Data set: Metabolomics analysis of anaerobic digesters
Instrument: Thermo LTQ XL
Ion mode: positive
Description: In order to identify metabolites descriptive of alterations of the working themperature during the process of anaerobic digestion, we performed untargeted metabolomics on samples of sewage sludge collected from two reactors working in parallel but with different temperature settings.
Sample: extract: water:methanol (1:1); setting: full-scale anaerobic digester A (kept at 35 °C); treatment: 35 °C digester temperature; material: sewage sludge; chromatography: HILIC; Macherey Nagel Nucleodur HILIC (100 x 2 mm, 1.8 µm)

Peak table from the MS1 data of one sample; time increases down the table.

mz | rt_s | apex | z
200.017 | 795 | 1.4e4 | -
144.981 | 795 | 1.3e4 | -
80.947 | 796 | 1.1e4 | -
200.042 | 796 | 9.4e3 | -
158.996 | 797 | 1.9e5 | -
240.999 | 797 | 9.2e4 | -
309.098 | 797 | 5.4e4 | -
384.082 | 797 | 5.2e4 | -
98.975 | 797 | 2.2e4 | -
241.528 | 797 | 2.1e4 | -
420.969 | 797 | 1.6e4 | -
164.119 | 797 | 1.2e4 | -
192.052 | 797 | 9.3e3 | -
256.952 | 797 | 9.1e3 | -
180.978 | 798 | 3.2e5 | -
222.005 | 798 | 7.6e4 | -
278.955 | 798 | 5.6e4 | -
268.097 | 799 | 3.6e4 | -
146.094 | 799 | 3.0e4 | -
80.993 | 799 | 1.5e4 | -
164.095 | 799 | 1.3e4 | -
345.170 | 799 | 1.2e4 | -
183.061 | 799 | 9.3e3 | -
214.084 | 799 | 8.8e3 | -
141.005 | 800 | 1.3e4 | -
414.321 | 800 | 1.2e4 | -
158.996 | 802 | 2.7e5 | -
98.975 | 802 | 3.5e4 | -
198.950 | 802 | 1.4e4 | -
649.910 | 802 | 1.0e4 | -
131.117 | 803 | 6.4e4 | -
306.264 | 803 | 9.5e3 | -
82.026 | 804 | 1.6e4 | -
436.944 | 804 | 1.0e4 | -
377.007 | 804 | 9.9e3 | -
338.967 | 805 | 6.4e4 | -
114.091 | 805 | 1.8e4 | -
420.971 | 805 | 1.4e4 | -
164.106 | 806 | 9.6e4 | -
391.284 | 806 | 1.2e4 | -
81.987 | 807 | 3.8e4 | -
358.011 | 807 | 1.5e4 | -
81.520 | 807 | 1.3e4 | -
77.004 | 807 | 1.3e4 | -
298.994 | 807 | 1.0e4 | -
344.984 | 807 | 9.4e3 | -
370.295 | 807 | 8.6e3 | -
158.000 | 807 | 8.3e3 | -
324.061 | 808 | 1.1e4 | -
146.093 | 808 | 2.5e4 | -
286.129 | 808 | 1.2e4 | -
80.948 | 808 | 9.2e3 | -
82.026 | 809 | 1.6e4 | -
164.123 | 809 | 1.3e4 | -
661.167 | 809 | 9.7e3 | -
123.091 | 810 | 2.5e5 | -
309.099 | 810 | 3.5e4 | -
164.122 | 810 | 1.5e4 | -
164.106 | 811 | 8.5e4 | -
164.106 | 811 | 7.7e4 | -
286.107 | 811 | 3.2e4 | -
243.287 | 811 | 1.3e4 | -
507.328 | 811 | 1.2e4 | -
324.061 | 812 | 9.7e3 | -
200.031 | 812 | 9.3e3 | -
158.996 | 814 | 2.2e5 | -
242.087 | 814 | 2.8e4 | -
98.975 | 814 | 1.8e4 | -
261.131 | 814 | 9.0e3 | -
268.098 | 815 | 2.8e4 | -
164.107 | 816 | 1.2e5 | -
200.026 | 816 | 3.1e4 | -
59.061 | 816 | 2.7e4 | -
202.019 | 816 | 9.9e3 | -
262.042 | 816 | 8.2e3 | -
325.073 | 816 | 4.6e4 | -
81.988 | 816 | 4.2e4 | -
124.086 | 816 | 1.9e4 | -
496.956 | 816 | 8.9e3 | -
309.098 | 818 | 3.4e4 | -
217.104 | 819 | 1.1e4 | -
672.425 | 819 | 1.1e4 | -
77.004 | 819 | 8.5e3 | -
218.996 | 820 | 1.6e4 | -
81.520 | 820 | 9.8e3 | -
164.120 | 821 | 1.9e4 | -
98.975 | 821 | 1.8e4 | -
164.098 | 821 | 1.7e4 | -
260.196 | 821 | 1.4e4 | -
192.544 | 821 | 1.2e4 | -
202.969 | 821 | 1.1e4 | -
194.718 | 822 | 9.9e3 | -
164.126 | 822 | 8.9e3 | -
98.975 | 824 | 2.8e4 | -
150.094 | 824 | 2.0e4 | -
81.988 | 826 | 5.0e4 | -
286.097 | 826 | 1.6e4 | -
277.477 | 826 | 9.4e3 | -
90.525 | 826 | 9.3e3 | -
139.990 | 826 | 9.0e3 | -
